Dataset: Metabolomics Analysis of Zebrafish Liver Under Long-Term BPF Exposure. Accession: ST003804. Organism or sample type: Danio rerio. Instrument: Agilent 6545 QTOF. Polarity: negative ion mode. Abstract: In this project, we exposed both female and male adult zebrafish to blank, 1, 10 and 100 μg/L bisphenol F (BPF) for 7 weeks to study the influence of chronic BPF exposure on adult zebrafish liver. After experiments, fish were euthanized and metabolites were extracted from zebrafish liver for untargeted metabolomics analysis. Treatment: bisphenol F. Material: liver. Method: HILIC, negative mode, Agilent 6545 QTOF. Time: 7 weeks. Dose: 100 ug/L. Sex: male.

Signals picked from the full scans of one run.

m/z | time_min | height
256.2 | 2.40 | 3.3e2
236.0 | 2.46 | 8.6e2
104.0 | 2.51 | 1.7e3
87.0 | 2.53 | 5.4e2
143.1 | 2.56 | 5.9e2
129.0 | 2.61 | 5.3e2
221.0 | 2.63 | 1.5e3
117.0 | 2.63 | 1.0e3
143.1 | 2.63 | 4.5e2
284.3 | 2.63 | 3.9e2
395.0 | 2.68 | 3.3e2
263.0 | 2.70 | 2.5e3
166.0 | 2.71 | 3.2e3
154.9 | 2.71 | 3.4e2
312.1 | 2.81 | 3.8e2
134.0 | 2.83 | 3.9e3
266.1 | 2.83 | 6.1e2
448.0 | 2.83 | 4.2e2
89.0 | 2.85 | 1.4e3
196.0 | 2.88 | 1.9e3
210.0 | 2.88 | 1.3e3
115.1 | 2.90 | 6.1e2
196.0 | 2.93 | 1.8e3
91.0 | 2.93 | 1.2e3
143.1 | 2.93 | 4.5e2
89.0 | 2.99 | 4.7e3
256.2 | 2.99 | 3.3e2
157.1 | 3.03 | 5.7e2
594.2 | 3.03 | 3.4e2
87.0 | 3.04 | 5.0e2
89.0 | 3.06 | 4.7e3
218.1 | 3.06 | 1.6e3
305.0 | 3.06 | 5.0e2
375.1 | 3.09 | 2.5e4
549.1 | 3.09 | 2.1e3
586.2 | 3.09 | 1.0e3
397.1 | 3.09 | 3.7e2
751.2 | 3.11 | 6.7e2
143.1 | 3.13 | 5.1e2
619.2 | 3.16 | 9.7e2
377.1 | 3.16 | 7.1e2
557.1 | 3.16 | 3.3e2
111.0 | 3.19 | 1.3e3
177.0 | 3.21 | 6.9e2
145.0 | 3.21 | 6.2e2
143.1 | 3.26 | 4.8e2
160.1 | 3.26 | 4.2e2
284.3 | 3.28 | 3.4e2
73.0 | 3.31 | 3.4e2
157.1 | 3.43 | 4.7e2
166.1 | 3.46 | 2.8e3
154.0 | 3.48 | 7.2e2
153.0 | 3.49 | 8.4e2
143.1 | 3.49 | 5.2e2
326.0 | 3.53 | 9.8e2
115.1 | 3.53 | 5.0e2
123.9 | 3.53 | 3.4e2
152.0 | 3.58 | 1.9e4
115.1 | 3.67 | 6.2e2
89.0 | 3.67 | 3.9e2
560.9 | 3.67 | 3.5e2
208.9 | 3.71 | 3.6e2
101.1 | 3.74 | 4.8e2
154.9 | 3.74 | 3.8e2
336.9 | 3.77 | 4.7e2
149.0 | 3.77 | 4.3e2
147.0 | 3.77 | 3.5e2
195.9 | 3.77 | 3.4e2
344.0 | 3.79 | 3.5e2
99.0 | 3.82 | 6.3e2
229.0 | 3.82 | 4.1e2
227.0 | 3.84 | 8.2e2
164.1 | 3.86 | 1.1e3
129.0 | 3.86 | 7.4e2
194.0 | 3.86 | 5.4e2
143.1 | 3.86 | 3.4e2
173.0 | 3.87 | 5.5e2
254.0 | 3.89 | 3.6e2
173.0 | 3.91 | 1.9e3
150.0 | 3.91 | 3.4e2
707.3 | 4.02 | 4.7e2
178.1 | 4.04 | 4.5e3
169.1 | 4.04 | 1.4e3
353.2 | 4.04 | 5.2e2
157.1 | 4.04 | 3.8e2
116.1 | 4.06 | 1.8e3
162.1 | 4.06 | 9.6e2
384.2 | 4.09 | 4.0e2
135.0 | 4.11 | 2.1e3
267.1 | 4.12 | 2.7e3
130.1 | 4.14 | 2.4e3
160.1 | 4.17 | 3.7e2
256.1 | 4.27 | 4.7e2
537.7 | 4.27 | 4.4e2
320.1 | 4.32 | 5.4e2
179.0 | 4.34 | 6.5e3
417.0 | 4.34 | 3.4e2
179.5 | 4.37 | 1.1e3
143.1 | 4.37 | 3.7e2
376.9 | 4.39 | 3.4e2
80.0 | 4.40 | 7.1e2
91.0 | 4.42 | 2.4e3
343.1 | 4.44 | 2.4e3
151.0 | 4.44 | 5.6e2
302.0 | 4.45 | 5.9e2
125.0 | 4.47 | 2.9e4
128.0 | 4.47 | 6.0e3
299.0 | 4.47 | 2.1e3
144.0 | 4.47 | 5.4e2
196.1 | 4.49 | 1.3e3
138.0 | 4.49 | 1.2e3
189.0 | 4.50 | 2.6e3
146.0 | 4.50 | 1.6e3
306.1 | 4.50 | 8.5e2
191.0 | 4.50 | 6.4e2
179.1 | 4.52 | 1.9e3
129.0 | 4.52 | 3.4e2
187.5 | 4.54 | 5.9e2
97.0 | 4.54 | 3.9e2
187.0 | 4.55 | 4.0e3
150.0 | 4.55 | 1.4e3
162.1 | 4.55 | 3.5e2
148.0 | 4.57 | 8.5e2
283.3 | 4.57 | 6.1e2
270.9 | 4.57 | 5.1e2
272.9 | 4.57 | 5.1e2
115.1 | 4.57 | 4.0e2
433.0 | 4.57 | 3.3e2
91.0 | 4.59 | 4.5e3
80.9 | 4.60 | 5.0e3
78.9 | 4.60 | 4.2e3
254.9 | 4.60 | 2.2e3
252.9 | 4.60 | 2.0e3
142.9 | 4.60 | 5.1e2
141.0 | 4.60 | 4.6e2
332.9 | 4.62 | 4.4e2
300.0 | 4.62 | 3.4e2
171.0 | 4.65 | 9.0e2
153.0 | 4.67 | 4.7e2
173.0 | 4.69 | 2.9e3
171.0 | 4.69 | 4.7e2
154.9 | 4.70 | 5.3e2
311.2 | 4.70 | 3.3e2
171.1 | 4.72 | 1.9e3
105.0 | 4.72 | 6.6e2
202.1 | 4.72 | 3.6e2
143.1 | 4.75 | 4.1e2
125.9 | 4.77 | 5.3e2
92.0 | 4.77 | 3.8e2
210.9 | 4.79 | 2.6e3
256.1 | 4.79 | 6.1e2
229.0 | 4.79 | 4.4e2
173.1 | 4.79 | 4.3e2
134.9 | 4.79 | 3.6e2
208.9 | 4.80 | 6.3e3
97.0 | 4.80 | 5.6e3
227.0 | 4.80 | 9.5e2
286.9 | 4.80 | 9.0e2
246.1 | 4.80 | 6.9e2
346.9 | 4.80 | 6.0e2
348.9 | 4.80 | 5.3e2
288.9 | 4.80 | 5.0e2
175.1 | 4.80 | 4.4e2
157.1 | 4.80 | 3.7e2
215.1 | 4.80 | 3.3e2
99.0 | 4.82 | 1.8e3
134.9 | 4.82 | 5.5e2
132.0 | 4.82 | 5.4e2
131.0 | 4.82 | 4.0e2
149.0 | 4.85 | 3.5e2
123.9 | 4.87 | 7.2e2
157.1 | 4.88 | 4.0e2
212.0 | 4.90 | 4.0e2
135.0 | 4.92 | 2.6e3
116.1 | 4.92 | 1.6e3
143.1 | 4.95 | 3.5e2
173.0 | 4.97 | 4.8e3
114.1 | 4.98 | 3.6e3
140.1 | 4.98 | 4.3e2
311.1 | 4.98 | 4.2e2
169.1 | 5.00 | 4.9e2
138.0 | 5.02 | 2.4e3
282.1 | 5.02 | 8.4e2
312.0 | 5.03 | 6.7e2
132.0 | 5.03 | 3.3e2
89.0 | 5.05 | 1.0e3
310.1 | 5.05 | 8.5e2
283.2 | 5.05 | 4.7e2
161.0 | 5.07 | 4.8e2
179.1 | 5.08 | 1.6e3
361.0 | 5.08 | 5.2e2
87.0 | 5.08 | 3.7e2
101.0 | 5.10 | 3.5e2
215.0 | 5.12 | 6.6e2
184.1 | 5.12 | 4.3e2
71.0 | 5.12 | 3.6e2
311.2 | 5.13 | 3.6e2
165.0 | 5.15 | 8.2e2
157.1 | 5.15 | 3.9e2
194.9 | 5.17 | 1.4e3
154.9 | 5.18 | 1.0e3
283.2 | 5.18 | 6.1e2
157.1 | 5.18 | 3.9e2
173.0 | 5.20 | 4.6e3
280.1 | 5.22 | 1.6e3
272.9 | 5.22 | 3.5e2
95.0 | 5.23 | 1.0e4
339.9 | 5.23 | 6.5e2
309.0 | 5.25 | 8.8e2
239.0 | 5.25 | 4.2e2
135.0 | 5.27 | 1.1e4
337.9 | 5.28 | 1.5e3
115.1 | 5.28 | 4.1e2
252.1 | 5.30 | 5.2e2
180.1 | 5.32 | 1.3e3
174.0 | 5.32 | 4.6e2
143.1 | 5.32 | 3.5e2
354.0 | 5.33 | 4.3e2
167.0 | 5.35 | 2.8e3
232.9 | 5.35 | 6.5e2
174.0 | 5.38 | 5.6e2
403.0 | 5.43 | 1.4e3
154.0 | 5.43 | 3.6e2
377.0 | 5.45 | 8.4e2
171.0 | 5.45 | 8.1e2
407.1 | 5.45 | 4.9e2
203.1 | 5.47 | 8.2e4
99.0 | 5.47 | 1.3e3
415.1 | 5.47 | 5.9e2
385.0 | 5.47 | 4.4e2
402.0 | 5.47 | 4.2e2
129.0 | 5.48 | 4.9e2
102.1 | 5.50 | 5.7e2
157.1 | 5.51 | 4.6e2
395.1 | 5.51 | 4.0e2
97.0 | 5.55 | 5.1e2
121.0 | 5.55 | 4.0e2
383.1 | 5.56 | 4.3e2
191.0 | 5.58 | 7.4e2
560.9 | 5.61 | 4.0e2
245.0 | 5.63 | 7.5e3
131.0 | 5.63 | 4.8e2
215.1 | 5.63 | 3.9e2
473.2 | 5.63 | 3.4e2
179.1 | 5.65 | 8.4e3
89.0 | 5.65 | 6.2e3
215.0 | 5.65 | 2.9e3
113.0 | 5.65 | 1.7e3
71.0 | 5.65 | 1.7e3
143.0 | 5.65 | 1.1e3
217.0 | 5.65 | 9.9e2
367.1 | 5.65 | 6.7e2
311.2 | 5.65 | 3.5e2
101.0 | 5.66 | 1.4e3
157.1 | 5.66 | 3.3e2
359.1 | 5.68 | 2.0e3
361.0 | 5.68 | 7.0e2
784.2 | 5.68 | 6.7e2
349.2 | 5.68 | 5.2e2
195.1 | 5.70 | 3.5e3
149.0 | 5.71 | 4.4e2
85.0 | 5.73 | 4.1e2
96.0 | 5.75 | 6.5e2
190.0 | 5.75 | 4.4e2
165.0 | 5.78 | 1.5e3
191.1 | 5.80 | 3.9e2
87.0 | 5.80 | 3.6e2
128.0 | 5.81 | 4.2e2
232.9 | 5.83 | 4.1e2
169.1 | 5.83 | 3.9e2
165.0 | 5.85 | 1.7e3
161.0 | 5.88 | 1.7e3
308.1 | 5.88 | 7.0e2
97.0 | 5.88 | 4.7e2
298.1 | 5.90 | 2.6e3
113.0 | 5.90 | 1.6e3
146.0 | 5.90 | 5.1e2
367.1 | 5.90 | 4.8e2
175.0 | 5.91 | 1.8e4
118.1 | 5.91 | 4.8e3
104.0 | 5.91 | 2.2e3
87.0 | 5.91 | 8.2e2
174.0 | 5.91 | 6.7e2
124.0 | 5.95 | 7.7e4
304.1 | 5.95 | 6.9e3
271.0 | 5.95 | 6.9e2
749.1 | 6.00 | 4.8e2
124.0 | 6.01 | 1.9e5
874.1 | 6.01 | 5.1e2
320.1 | 6.01 | 3.5e2
624.1 | 6.03 | 5.4e2
249.0 | 6.05 | 1.3e4
80.0 | 6.05 | 4.9e3
499.1 | 6.05 | 8.7e2
157.1 | 6.05 | 3.3e2
88.0 | 6.06 | 5.3e3
130.1 | 6.06 | 2.8e3
999.1 | 6.06 | 3.4e2
318.1 | 6.16 | 1.4e3
171.0 | 6.16 | 1.1e3
298.0 | 6.23 | 3.1e3
279.1 | 6.23 | 6.9e2
271.0 | 6.23 | 6.4e2
255.2 | 6.24 | 6.6e2
195.1 | 6.29 | 2.1e3
116.9 | 6.29 | 9.6e2
173.0 | 6.31 | 4.0e3
808.1 | 6.31 | 8.3e2
154.9 | 6.31 | 8.2e2
455.1 | 6.31 | 4.1e2
328.0 | 6.31 | 3.3e2
403.6 | 6.33 | 5.5e2
232.9 | 6.33 | 5.0e2
283.3 | 6.33 | 4.6e2
97.0 | 6.34 | 4.9e2
157.1 | 6.34 | 3.8e2
154.1 | 6.38 | 3.8e3
146.1 | 6.38 | 1.0e3
167.0 | 6.38 | 4.3e2
319.0 | 6.39 | 1.9e3
291.1 | 6.41 | 1.4e3
313.1 | 6.41 | 1.2e3
127.1 | 6.41 | 8.8e2
205.0 | 6.41 | 5.9e2
300.1 | 6.41 | 5.1e2
145.1 | 6.43 | 2.7e4
128.0 | 6.43 | 3.8e2
131.0 | 6.44 | 2.4e3
87.0 | 6.44 | 4.1e2
143.1 | 6.46 | 3.3e2
131.0 | 6.49 | 5.7e3
129.0 | 6.49 | 6.3e2
113.0 | 6.49 | 4.9e2
305.0 | 6.51 | 6.6e2
114.0 | 6.51 | 4.3e2
175.0 | 6.51 | 3.5e2
209.0 | 6.53 | 6.3e2
191.0 | 6.54 | 1.3e3
664.1 | 6.54 | 9.9e2
175.1 | 6.56 | 3.9e2
324.1 | 6.58 | 4.9e2
179.1 | 6.58 | 3.9e2
346.1 | 6.59 | 5.1e3
111.0 | 6.59 | 2.6e3
79.0 | 6.59 | 1.6e3
189.0 | 6.59 | 8.8e2
267.0 | 6.59 | 7.4e2
453.1 | 6.59 | 6.3e2
418.1 | 6.63 | 6.7e2
653.1 | 6.63 | 5.1e2
104.0 | 6.63 | 4.9e2
236.0 | 6.64 | 3.3e2
306.1 | 6.66 | 3.8e4
613.2 | 6.66 | 8.4e2
635.1 | 6.68 | 4.6e2
328.1 | 6.69 | 4.4e2
146.0 | 6.73 | 3.0e4
293.1 | 6.73 | 8.8e2
128.0 | 6.73 | 8.5e2
102.1 | 6.74 | 1.4e3
662.1 | 6.76 | 4.4e3
540.1 | 6.76 | 1.1e3
488.2 | 6.79 | 2.6e3
320.0 | 6.79 | 6.0e2
115.1 | 6.79 | 3.6e2
161.0 | 6.84 | 1.9e3
214.1 | 6.84 | 1.1e3
341.1 | 6.84 | 8.0e2
131.1 | 6.84 | 7.2e2
174.1 | 6.86 | 1.6e3
474.1 | 6.87 | 1.2e3
174.0 | 6.89 | 2.4e3
132.0 | 6.94 | 1.1e4
88.0 | 6.94 | 7.3e2
118.1 | 6.94 | 6.5e2
97.0 | 6.97 | 1.3e3
103.0 | 6.97 | 7.2e2
293.2 | 6.97 | 4.5e2
154.1 | 6.99 | 1.2e3
244.1 | 6.99 | 1.1e3
168.0 | 6.99 | 6.1e2
91.0 | 7.01 | 2.0e3
182.1 | 7.01 | 4.0e2
169.1 | 7.01 | 3.4e2
166.1 | 7.04 | 5.7e2
117.0 | 7.06 | 1.0e3
171.0 | 7.09 | 1.9e3
179.1 | 7.09 | 1.2e3
83.0 | 7.09 | 6.5e2
193.0 | 7.09 | 6.4e2
173.0 | 7.09 | 3.5e2
154.9 | 7.12 | 6.1e2
175.0 | 7.12 | 3.6e2
91.0 | 7.14 | 1.9e3
237.1 | 7.14 | 3.3e2
173.0 | 7.16 | 2.8e3
323.0 | 7.16 | 8.6e2
134.0 | 7.16 | 4.6e2
121.0 | 7.16 | 3.5e2
147.0 | 7.17 | 1.7e3
